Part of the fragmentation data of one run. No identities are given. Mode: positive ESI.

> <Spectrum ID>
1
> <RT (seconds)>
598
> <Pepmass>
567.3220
mz, relative abundance
110.0658, 10
252.2623, 7
264.2711, 8
282.2792, 17
283.2834, 7
288.1905, 12
288.2343, 8
297.2024, 7
299.3083, 18
309.3264, 15
310.3053, 31
327.3333, 9
339.3122, 7
378.3459, 17
425.4011, 12
497.2705, 9
498.2817, 8
525.3611, 13
564.4296, 8
565.3398, 8
565.3884, 9
567.3208, 100

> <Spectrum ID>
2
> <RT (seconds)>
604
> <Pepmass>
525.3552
mz, relative abundance
121.0946, 8
149.0244, 9
207.2040, 8
209.7930, 8
214.1923, 8
268.0352, 7
270.1863, 9
283.1685, 11
284.2627, 8
323.1959, 7
339.3766, 8
381.3282, 12
471.3839, 9
480.4733, 9
485.3133, 9
508.1816, 8
511.2558, 7
522.6004, 19
523.3406, 7
523.3770, 7
523.6115, 7
525.3537, 100

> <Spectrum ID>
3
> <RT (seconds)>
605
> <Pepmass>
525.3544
mz, relative abundance
74.9505, 5
122.1096, 7
133.0828, 5
137.0727, 5
149.0438, 5
241.0430, 6
243.2858, 7
251.0579, 6
283.2615, 5
311.1947, 5
314.0169, 6
351.2204, 6
374.2780, 5
381.3207, 5
430.1281, 7
455.1518, 5
507.3439, 9
509.4684, 5
522.4971, 6
522.5993, 11
523.6021, 9
525.3553, 100

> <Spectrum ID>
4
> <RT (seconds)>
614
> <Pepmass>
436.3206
mz, relative abundance
101.0568, 10
107.0832, 7
158.1157, 8
164.9827, 10
182.1038, 11
184.0807, 9
194.9985, 8
197.9751, 9
210.0003, 9
213.0010, 7
380.2469, 8
381.2632, 10
381.3485, 8
407.2747, 9
410.1480, 8
411.4494, 10
413.7994, 8
421.2977, 8
422.3020, 8
434.3503, 12
434.3972, 8
436.3186, 100

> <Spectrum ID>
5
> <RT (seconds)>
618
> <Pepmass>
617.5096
mz, relative abundance
101.0667, 27
178.2135, 23
209.1137, 23
247.1984, 25
249.1054, 23
255.2101, 23
264.2310, 26
264.2794, 26
274.9424, 25
305.0948, 25
331.9577, 25
335.2561, 23
373.9622, 38
413.9785, 47
416.0179, 26
475.9840, 34
509.2389, 26
540.0068, 100
558.0211, 28
573.3616, 33
602.0605, 22
617.5082, 25

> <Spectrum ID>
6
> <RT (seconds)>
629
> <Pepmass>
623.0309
mz, relative abundance
125.9939, 22
227.9910, 15
264.2676, 51
265.2694, 18
287.9408, 22
290.9258, 15
331.9523, 42
351.9707, 27
352.9458, 16
393.9706, 33
413.9796, 21
415.9713, 16
416.9582, 24
455.9903, 41
457.9868, 14
475.9972, 19
477.9855, 63
538.0041, 14
540.0057, 99
558.0146, 38
619.5977, 20
623.0297, 100

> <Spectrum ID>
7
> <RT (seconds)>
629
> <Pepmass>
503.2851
mz, relative abundance
95.0864, 12
103.0731, 11
108.0480, 11
136.1223, 10
137.0959, 12
145.0950, 11
166.0874, 12
177.1616, 12
198.0841, 10
212.1662, 13
221.1366, 10
411.2718, 10
429.3065, 12
457.2763, 15
458.2813, 15
465.3264, 10
465.3907, 10
466.2959, 10
500.5161, 12
501.4284, 16
501.5083, 10
503.2828, 100

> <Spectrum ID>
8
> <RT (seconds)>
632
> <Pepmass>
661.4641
mz, relative abundance
107.0481, 13
109.1002, 16
115.0789, 15
124.0878, 16
195.1240, 14
225.1034, 13
229.1868, 14
264.2674, 32
368.3748, 14
383.2414, 21
405.2273, 15
440.2415, 15
489.3632, 18
490.3562, 13
495.2642, 18
552.3389, 15
591.4872, 13
607.3998, 24
641.4119, 13
659.3377, 17
659.5412, 13
661.4624, 100

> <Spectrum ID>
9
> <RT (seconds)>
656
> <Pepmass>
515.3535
mz, relative abundance
122.0590, 11
147.1109, 10
185.0881, 12
215.9033, 10
240.8300, 13
288.1973, 10
290.7949, 13
313.3162, 10
314.1753, 11
318.7902, 11
320.7880, 11
321.1370, 11
325.8025, 10
329.1840, 9
447.2977, 9
454.1513, 14
454.8463, 11
469.3044, 10
470.4734, 11
512.5054, 16
513.3964, 9
515.3535, 100

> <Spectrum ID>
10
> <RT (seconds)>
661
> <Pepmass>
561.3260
mz, relative abundance
94.0582, 14
95.0828, 18
211.2351, 20
264.2748, 17
281.3010, 22
282.2787, 60
298.2866, 16
299.3071, 15
310.3126, 32
310.6654, 14
325.3232, 19
327.3345, 16
332.0069, 14
356.9545, 15
376.3575, 14
381.0692, 19
475.2674, 15
485.5102, 14
515.3170, 20
559.3766, 100
559.5183, 66
561.3246, 41

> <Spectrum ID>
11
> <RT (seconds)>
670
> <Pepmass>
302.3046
mz, relative abundance
94.1142, 10
134.9997, 8
135.0875, 18
141.0646, 10
141.1284, 8
146.0555, 24
147.0684, 11
163.0654, 11
172.1935, 9
174.0453, 8
175.0617, 100
176.0599, 9
177.0727, 14
187.0701, 8
188.0693, 9
189.0711, 12
202.0509, 10
202.0854, 15
203.0867, 15
212.2327, 12
241.1167, 10
284.1986, 9

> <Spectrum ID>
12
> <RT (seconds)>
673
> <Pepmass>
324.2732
mz, relative abundance
86.0025, 13
94.0679, 12
99.0100, 24
101.0070, 12
112.0248, 10
113.0220, 13
116.0514, 10
123.0781, 12
132.8812, 9
154.0678, 13
169.0856, 9
190.0367, 15
191.0364, 8
193.1302, 13
238.1601, 9
252.1806, 9
261.0230, 10
265.1435, 12
268.1721, 12
290.0262, 9
306.2075, 10
324.2714, 100

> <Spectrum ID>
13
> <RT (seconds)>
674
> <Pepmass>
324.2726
mz, relative abundance
99.0139, 29
111.9110, 12
112.0236, 24
113.0265, 15
117.9803, 10
121.0706, 12
126.0331, 9
141.9967, 7
142.9363, 11
142.9957, 11
146.0233, 14
156.0605, 9
196.1364, 10
211.0908, 11
229.2294, 10
235.0931, 12
254.9821, 10
255.1090, 7
256.2820, 15
263.1405, 7
266.1739, 11
324.2727, 100

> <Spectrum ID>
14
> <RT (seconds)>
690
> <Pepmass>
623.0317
mz, relative abundance
125.9884, 28
204.9724, 17
264.2680, 25
287.9442, 25
289.9515, 16
328.8885, 20
373.9641, 21
384.1604, 16
393.9655, 20
475.9892, 22
477.9897, 20
495.2533, 29
496.0172, 16
496.2722, 20
540.0062, 79
551.3314, 24
558.0117, 19
563.3255, 20
608.3931, 18
620.3553, 29
621.3661, 32
623.0311, 100

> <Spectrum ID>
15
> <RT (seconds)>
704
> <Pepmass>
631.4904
mz, relative abundance
133.9901, 12
193.0858, 11
313.2704, 20
313.3105, 12
315.2827, 13
319.2223, 24
320.2299, 11
344.9821, 11
375.2484, 13
377.2725, 12
420.9713, 12
425.2729, 12
435.4128, 12
474.3140, 14
475.3176, 18
530.3777, 23
531.3850, 21
586.4403, 31
587.4417, 11
628.6072, 12
629.8458, 14
631.4861, 100

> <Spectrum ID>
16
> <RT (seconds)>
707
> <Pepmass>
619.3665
mz, relative abundance
89.0599, 29
186.1310, 29
250.0266, 27
289.0960, 29
289.9488, 29
314.2567, 28
325.2864, 27
346.1908, 27
372.9506, 27
393.9769, 47
413.9777, 52
414.2245, 32
415.9720, 30
475.9874, 26
477.9940, 43
478.8757, 28
540.0045, 77
573.3667, 37
577.4159, 29
594.8998, 26
617.4102, 28
619.3659, 100

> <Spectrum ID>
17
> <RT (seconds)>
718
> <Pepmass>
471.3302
mz, relative abundance
89.0562, 15
90.9744, 23
101.9181, 15
199.9944, 11
201.2473, 12
208.8844, 13
211.0938, 12
251.1338, 16
261.1837, 18
262.0358, 8
313.2464, 9
315.1455, 8
319.1174, 15
369.1468, 9
371.2389, 14
374.1247, 16
411.2566, 13
441.1690, 9
459.5352, 10
469.3160, 17
469.3884, 7
471.3321, 100

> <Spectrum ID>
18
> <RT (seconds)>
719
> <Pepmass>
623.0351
mz, relative abundance
87.0399, 34
99.0448, 33
125.9908, 33
150.1356, 35
264.2673, 46
288.9408, 54
288.9982, 36
292.2039, 35
313.2781, 42
316.9514, 34
331.0121, 46
333.9371, 33
352.9573, 42
393.9763, 31
396.9516, 31
415.9674, 49
475.9909, 66
533.3247, 33
540.0093, 78
541.0032, 39
620.3708, 37
623.0391, 100

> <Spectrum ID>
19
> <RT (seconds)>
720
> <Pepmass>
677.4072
mz, relative abundance
199.2080, 12
213.0392, 17
221.1046, 11
252.2749, 15
258.1089, 16
258.1631, 14
260.1696, 12
264.2677, 15
335.2316, 16
341.3005, 13
345.1563, 13
421.2414, 13
479.5333, 12
495.2760, 13
511.2520, 12
578.5223, 14
611.4745, 12
644.6347, 14
652.9587, 17
674.5649, 16
675.3550, 16
677.4061, 100

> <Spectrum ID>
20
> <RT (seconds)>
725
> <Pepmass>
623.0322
mz, relative abundance
157.0681, 22
206.1414, 24
260.2405, 28
280.2892, 29
324.2769, 22
331.9547, 22
351.9655, 27
393.9689, 41
416.0764, 24
416.9811, 22
455.9829, 35
457.9861, 25
475.9977, 45
477.9960, 47
479.0377, 23
540.0071, 100
541.0007, 35
559.0071, 25
575.3698, 24
619.3687, 31
620.3785, 40
623.0330, 64

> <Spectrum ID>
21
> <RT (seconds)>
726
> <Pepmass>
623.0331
mz, relative abundance
118.9800, 38
158.1285, 33
212.9144, 33
247.9247, 33
261.8717, 37
307.0152, 39
351.9625, 34
393.9690, 75
411.9865, 37
414.9858, 38
415.9738, 41
455.9996, 33
458.0067, 37
475.3027, 41
477.9893, 50
486.3741, 34
504.5277, 35
540.0052, 95
558.0189, 33
564.0956, 35
619.3870, 33
623.0331, 100

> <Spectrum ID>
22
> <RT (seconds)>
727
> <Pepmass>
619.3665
mz, relative abundance
87.0510, 19
175.1490, 24
274.9464, 28
289.9485, 19
297.1688, 27
298.0021, 28
329.1665, 19
329.9620, 19
393.9824, 36
415.9715, 20
456.0031, 19
459.3179, 21
477.9874, 36
479.0029, 24
495.3452, 22
533.9720, 19
540.0081, 100
558.0199, 30
560.5367, 19
573.3583, 32
617.4529, 26
619.3635, 95

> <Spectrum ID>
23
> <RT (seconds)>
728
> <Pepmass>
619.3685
mz, relative abundance
115.9572, 33
155.0811, 32
204.8302, 38
211.1514, 33
229.9552, 36
262.1675, 39
262.2551, 36
289.9754, 41
351.9673, 32
393.9843, 47
395.9638, 35
397.4702, 38
415.9759, 50
455.9838, 32
515.3408, 36
540.0037, 93
541.0042, 50
556.6274, 49
558.0153, 37
558.0920, 34
602.0141, 53
619.3702, 100

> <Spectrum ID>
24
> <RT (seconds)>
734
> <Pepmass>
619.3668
mz, relative abundance
99.0981, 31
109.1004, 27
137.0565, 26
187.9825, 22
199.1826, 32
209.1487, 27
234.0853, 23
268.9768, 23
269.9426, 31
283.2617, 25
319.2592, 24
351.9925, 27
373.9668, 25
385.1822, 26
393.9687, 45
477.9992, 44
483.0129, 23
539.9986, 81
598.4980, 25
616.5024, 24
617.7673, 24
619.3643, 100

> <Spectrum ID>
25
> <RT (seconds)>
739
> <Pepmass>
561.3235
mz, relative abundance
184.8853, 13
226.9535, 11
238.1445, 13
263.2466, 13
280.2616, 13
300.7945, 13
306.2906, 15
310.3057, 19
322.3171, 14
329.1479, 17
330.8560, 12
457.2787, 11
457.7677, 12
461.9622, 11
501.0145, 11
515.3342, 19
516.3146, 12
534.4167, 16
559.3221, 13
559.3843, 48
559.5180, 35
561.3239, 100

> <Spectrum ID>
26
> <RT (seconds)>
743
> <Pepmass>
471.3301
mz, relative abundance
107.9636, 11
124.1103, 7
205.2005, 9
207.1442, 13
218.9227, 12
225.0146, 8
229.2146, 8
260.9783, 12
264.2738, 7
282.8840, 7
320.0165, 14
334.8023, 7
341.9509, 5
355.1435, 7
368.3568, 9
435.1732, 7
457.4625, 11
471.3291, 100

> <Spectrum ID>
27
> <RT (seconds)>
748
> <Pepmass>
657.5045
mz, relative abundance
87.0435, 12
140.9586, 12
175.1435, 13
241.0585, 13
297.2816, 10
313.2355, 11
317.2043, 20
318.2104, 11
319.2324, 14
333.2070, 12
341.3095, 10
370.3352, 15
373.2358, 23
374.2704, 10
377.2529, 10
387.2017, 16
474.1935, 10
512.9833, 12
526.2779, 11
591.3704, 14
655.6681, 12
657.5059, 100

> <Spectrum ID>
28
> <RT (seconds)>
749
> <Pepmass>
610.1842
mz, relative abundance
73.0439, 13
167.0539, 36
169.0546, 14
223.0684, 17
239.0966, 70
242.0936, 14
246.1405, 13
264.2656, 13
268.9838, 13
281.0535, 13
285.0103, 41
286.0301, 13
299.0606, 58
355.0231, 14
355.0667, 100
356.0734, 26
357.0680, 22
400.9858, 20
417.0361, 13
418.9953, 19
419.9962, 21
608.3320, 14

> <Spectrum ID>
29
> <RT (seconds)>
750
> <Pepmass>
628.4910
mz, relative abundance
117.0923, 8
195.0939, 7
197.1149, 10
229.0580, 9
265.1826, 6
361.3173, 7
381.9434, 6
436.4886, 6
486.9882, 6
503.2872, 7
557.0642, 6
559.3890, 5
560.5035, 100
560.6591, 8
561.5053, 56
561.9448, 9
562.4923, 13
588.9902, 6
624.5298, 7
625.3302, 6
626.3795, 6
626.6141, 8

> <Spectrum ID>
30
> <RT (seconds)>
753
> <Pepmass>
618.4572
mz, relative abundance
200.0610, 14
249.1677, 12
333.0063, 14
333.9465, 20
334.9280, 13
355.9514, 11
414.9637, 16
418.2461, 12
426.3670, 15
455.9793, 18
477.9771, 20
516.3141, 14
540.0134, 34
540.1103, 16
560.0402, 16
560.4983, 100
561.5056, 23
562.5048, 19
585.9234, 12
593.4149, 16
615.5793, 22
616.5873, 28

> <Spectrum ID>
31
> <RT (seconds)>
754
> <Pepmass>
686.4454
mz, relative abundance
205.1027, 11
239.0896, 9
263.1685, 9
314.2062, 11
370.3454, 11
387.2394, 11
401.3740, 9
417.2345, 9
514.3692, 9
519.8115, 10
530.4020, 14
542.4828, 9
560.4984, 100
560.6114, 12
561.5013, 32
562.5436, 11
571.5060, 9
591.4264, 12
619.5052, 11
633.5112, 9
682.2244, 10
683.5506, 13

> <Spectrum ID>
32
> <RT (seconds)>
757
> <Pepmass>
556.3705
mz, relative abundance
87.0464, 74
134.0892, 62
149.0972, 50
203.1211, 58
242.2823, 38
278.1461, 60
281.1345, 52
285.2356, 43
289.2033, 65
301.2086, 93
311.2965, 50
371.3688, 66
372.9487, 37
381.3722, 59
399.0490, 41
436.1228, 52
457.3301, 40
512.3127, 52
513.3256, 41
533.9991, 40
553.5630, 70
554.5674, 100

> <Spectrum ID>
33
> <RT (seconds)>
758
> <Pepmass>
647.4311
mz, relative abundance
116.0664, 13
121.1035, 11
200.9569, 10
233.1708, 16
252.2720, 17
264.2668, 100
264.2975, 20
286.9841, 10
292.2921, 12
417.2402, 11
448.3163, 13
522.3683, 10
531.2514, 10
535.3232, 11
560.4931, 12
561.4996, 11
600.6008, 10
612.6102, 10
627.0410, 12
644.5505, 11
645.4986, 15
647.4280, 46

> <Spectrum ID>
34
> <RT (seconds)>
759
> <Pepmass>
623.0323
mz, relative abundance
285.2725, 32
290.0059, 30
311.2966, 30
329.9999, 27
331.9564, 33
339.2797, 31
395.2342, 34
455.9904, 28
457.2664, 28
477.0161, 28
477.9904, 36
501.3844, 29
540.0084, 100
540.0631, 39
540.1168, 29
558.0170, 94
561.5040, 39
574.3676, 41
620.3676, 64
620.4528, 29
621.4038, 46
623.0287, 64

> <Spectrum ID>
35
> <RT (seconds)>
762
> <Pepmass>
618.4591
mz, relative abundance
80.9556, 41
100.1100, 46
103.9895, 45
139.0770, 47
181.0479, 38
373.9669, 53
393.9787, 52
413.2140, 38
413.2705, 36
415.9784, 44
457.9781, 42
475.9903, 64
540.0151, 40
540.9999, 45
558.0068, 37
560.5029, 88
561.4999, 100
576.5424, 39
588.7344, 39
594.3959, 39
615.5594, 57
616.5857, 73

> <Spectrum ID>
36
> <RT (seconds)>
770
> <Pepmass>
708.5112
mz, relative abundance
109.1045, 11
184.0798, 8
340.1882, 8
406.3287, 10
495.2616, 42
495.3227, 7
496.2645, 18
541.6561, 9
551.3253, 60
552.3315, 31
599.8016, 9
607.3927, 100
608.3914, 22
609.4038, 14
639.4952, 24
640.5234, 7
663.4572, 95
664.4572, 32
665.4620, 22
666.4493, 12
687.4911, 7
705.4534, 9

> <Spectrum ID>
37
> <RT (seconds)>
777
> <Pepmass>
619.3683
mz, relative abundance
57.0268, 29
123.1199, 21
139.0744, 25
197.0755, 26
235.1813, 24
264.2733, 22
269.9424, 34
271.0048, 22
279.2277, 21
373.9664, 22
415.9662, 34
417.2924, 20
459.8371, 21
540.0042, 100
541.0037, 21
558.0156, 26
565.3984, 29
577.5396, 22
597.9479, 20
617.0652, 25
617.5146, 25
619.3693, 57

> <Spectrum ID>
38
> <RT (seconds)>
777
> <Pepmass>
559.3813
mz, relative abundance
115.0726, 13
250.2301, 11
253.0492, 8
299.1076, 12
353.2310, 10
415.6697, 7
423.8803, 14
457.2853, 27
458.2697, 18
503.2908, 9
515.3168, 7
516.3381, 11
517.3052, 11
542.5074, 7
556.5754, 12
557.3682, 15
557.4466, 14
559.3813, 100

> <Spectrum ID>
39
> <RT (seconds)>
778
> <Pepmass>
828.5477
mz, relative abundance
90.9742, 10
109.0712, 8
117.9564, 7
124.0851, 33
163.0961, 13
164.1173, 16
164.1437, 11
165.1148, 27
165.1819, 7
166.0670, 8
166.0965, 100
167.0987, 8
168.1485, 8
288.9639, 9
391.2289, 7
537.3895, 10
663.4222, 10
685.4421, 13
691.0030, 7
701.3826, 8
770.4772, 11
790.1813, 8

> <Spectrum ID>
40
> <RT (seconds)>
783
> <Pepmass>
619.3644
mz, relative abundance
191.1351, 17
207.0980, 19
240.0071, 17
264.2715, 19
310.3746, 17
353.9680, 18
396.9469, 20
399.2751, 18
411.9697, 17
416.9758, 23
455.9701, 19
455.9961, 19
457.9895, 22
475.9883, 23
477.9926, 26
537.5231, 19
574.3705, 26
606.0343, 20
616.5804, 20
617.5071, 27
617.8604, 18
619.3678, 100

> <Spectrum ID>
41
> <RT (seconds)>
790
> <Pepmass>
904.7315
mz, relative abundance
124.0861, 12
200.1232, 7
216.9267, 7
242.2835, 100
243.2834, 19
244.1389, 7
246.2399, 6
247.1639, 27
248.1595, 9
261.1735, 11
505.1116, 5
551.3331, 6
552.3693, 6
607.3893, 19
608.3893, 5
633.8027, 6
639.3346, 5
663.4509, 21
664.2412, 6
664.4578, 10
665.4572, 6
904.7194, 7

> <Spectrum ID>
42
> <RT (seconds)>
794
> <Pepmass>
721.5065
mz, relative abundance
99.1179, 12
115.0961, 12
137.1309, 12
141.1593, 12
184.0718, 100
185.0937, 12
239.2371, 16
256.8263, 15
298.8259, 12
308.2936, 13
355.8513, 12
373.0562, 13
412.9591, 13
472.9390, 12
542.4901, 55
576.5037, 12
577.5225, 69
578.5187, 50
579.5259, 33
605.5665, 16
607.3958, 12
666.4846, 39

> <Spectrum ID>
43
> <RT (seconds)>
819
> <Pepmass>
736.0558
mz, relative abundance
115.0360, 22
149.0121, 12
214.9317, 12
305.1541, 8
354.9479, 8
377.0248, 10
382.1486, 8
417.8448, 11
490.8243, 11
499.3740, 9
508.7371, 9
527.3588, 8
533.8563, 9
562.4905, 13
569.7837, 9
574.7958, 9
592.8016, 9
622.0287, 12
644.0088, 100
645.0121, 10
700.1196, 11
723.7103, 8

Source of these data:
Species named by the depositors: Homo sapiens
Mass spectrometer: maXis
Study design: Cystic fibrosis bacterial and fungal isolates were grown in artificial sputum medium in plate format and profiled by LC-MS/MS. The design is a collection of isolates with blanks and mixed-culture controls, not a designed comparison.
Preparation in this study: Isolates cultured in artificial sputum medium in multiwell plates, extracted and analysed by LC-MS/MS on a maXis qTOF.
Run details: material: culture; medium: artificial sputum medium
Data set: CF Strains ASM Media
